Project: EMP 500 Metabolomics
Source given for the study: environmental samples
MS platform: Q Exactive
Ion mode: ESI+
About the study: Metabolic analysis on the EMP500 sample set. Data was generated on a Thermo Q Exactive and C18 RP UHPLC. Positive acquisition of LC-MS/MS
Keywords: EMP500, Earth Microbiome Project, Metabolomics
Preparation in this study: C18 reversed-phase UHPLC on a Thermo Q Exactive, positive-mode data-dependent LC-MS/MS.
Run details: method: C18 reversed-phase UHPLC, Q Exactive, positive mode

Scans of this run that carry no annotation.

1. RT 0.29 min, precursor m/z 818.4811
mz 80.9481 intens 100
mz 82.9451 intens 32
mz 90.9766 intens 12
mz 96.9219 intens 28
mz 98.9193 intens 11
mz 164.9207 intens 13
mz 196.8652 intens 18
mz 198.8632 intens 13
mz 206.8945 intens 19
mz 216.9228 intens 14
mz 222.8799 intens 28
mz 254.8238 intens 16
mz 256.8199 intens 14
mz 282.8352 intens 11

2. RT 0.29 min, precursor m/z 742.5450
mz 80.9481 intens 100
mz 82.9451 intens 30
mz 138.9066 intens 11
mz 140.9038 intens 7
mz 196.8653 intens 25
mz 198.8623 intens 29
mz 206.8941 intens 18
mz 208.8913 intens 10
mz 254.8240 intens 25
mz 256.8208 intens 45
mz 258.8175 intens 12
mz 264.8519 intens 8
mz 372.7393 intens 8
mz 382.7685 intens 7

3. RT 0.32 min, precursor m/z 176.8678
mz 64.0162 intens 22
mz 80.9481 intens 100
mz 82.9451 intens 41
mz 84.9598 intens 6
mz 104.0710 intens 3
mz 120.9887 intens 2
mz 121.9851 intens 3
mz 134.8866 intens 3
mz 136.0012 intens 3
mz 139.9958 intens 3
mz 152.8977 intens 3
mz 153.0167 intens 3
mz 154.0121 intens 3

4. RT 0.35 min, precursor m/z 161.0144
mz 60.9509 intens 10
mz 84.9599 intens 41
mz 100.0245 intens 14
mz 101.9772 intens 9
mz 102.9703 intens 9
mz 113.9639 intens 18
mz 118.9914 intens 18
mz 119.9878 intens 100
mz 128.0194 intens 26
mz 129.0206 intens 10
mz 131.9745 intens 9
mz 137.0022 intens 12
mz 137.9984 intens 88
mz 149.0084 intens 11

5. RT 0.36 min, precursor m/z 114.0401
mz 56.9653 intens 6
mz 58.9983 intens 3
mz 62.0242 intens 4
mz 69.0702 intens 7
mz 71.0295 intens 100
mz 72.9375 intens 14
mz 77.0086 intens 5
mz 79.0182 intens 5
mz 80.0346 intens 20
mz 82.0139 intens 5
mz 90.9478 intens 7
mz 91.0230 intens 4
mz 96.0809 intens 4
mz 100.0244 intens 36

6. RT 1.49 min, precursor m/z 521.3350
mz 80.9480 intens 2
mz 102.0914 intens 70
mz 103.0947 intens 2
mz 123.1175 intens 3
mz 128.1070 intens 4
mz 184.1699 intens 15
mz 202.1077 intens 3
mz 302.1948 intens 5
mz 393.2631 intens 2
mz 485.3584 intens 100
mz 486.3601 intens 10

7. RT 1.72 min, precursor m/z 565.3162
mz 52.9353 intens 4
mz 84.0671 intens 4
mz 84.0811 intens 4
mz 102.0914 intens 100
mz 184.1700 intens 7
mz 213.7639 intens 4
mz 302.1961 intens 7
mz 485.3603 intens 68
mz 509.5298 intens 5
mz 529.3871 intens 6
mz 565.3185 intens 33

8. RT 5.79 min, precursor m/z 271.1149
mz 71.0858 intens 2
mz 124.0871 intens 4
mz 148.0867 intens 4
mz 149.0356 intens 2
mz 225.1101 intens 3
mz 230.1400 intens 5
mz 271.1150 intens 100

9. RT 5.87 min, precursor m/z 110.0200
mz 69.0450 intens 4
mz 70.0654 intens 5
mz 72.9374 intens 3
mz 77.9989 intens 9
mz 86.0065 intens 3
mz 87.0041 intens 100
mz 88.0042 intens 11
mz 90.9476 intens 3
mz 93.0448 intens 2
mz 96.0093 intens 13
mz 97.0096 intens 7

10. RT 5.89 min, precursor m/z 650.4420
mz 57.0703 intens 100
mz 193.8715 intens 6
mz 221.1071 intens 6
mz 375.1974 intens 7
mz 419.2231 intens 9
mz 445.2406 intens 35
mz 457.2744 intens 13
mz 475.2846 intens 26
mz 503.2799 intens 23
mz 534.3334 intens 6
mz 559.3430 intens 100
mz 560.3492 intens 14
mz 603.8383 intens 7
mz 615.4104 intens 36

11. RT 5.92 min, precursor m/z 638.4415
mz 57.0704 intens 100
mz 351.1594 intens 12
mz 365.2116 intens 5
mz 377.1737 intens 8
mz 407.2223 intens 13
mz 433.2367 intens 13
mz 434.2059 intens 5
mz 435.2162 intens 6
mz 461.2693 intens 16
mz 463.2852 intens 8
mz 490.2708 intens 10
mz 491.2791 intens 22
mz 547.3420 intens 76
mz 548.3466 intens 11
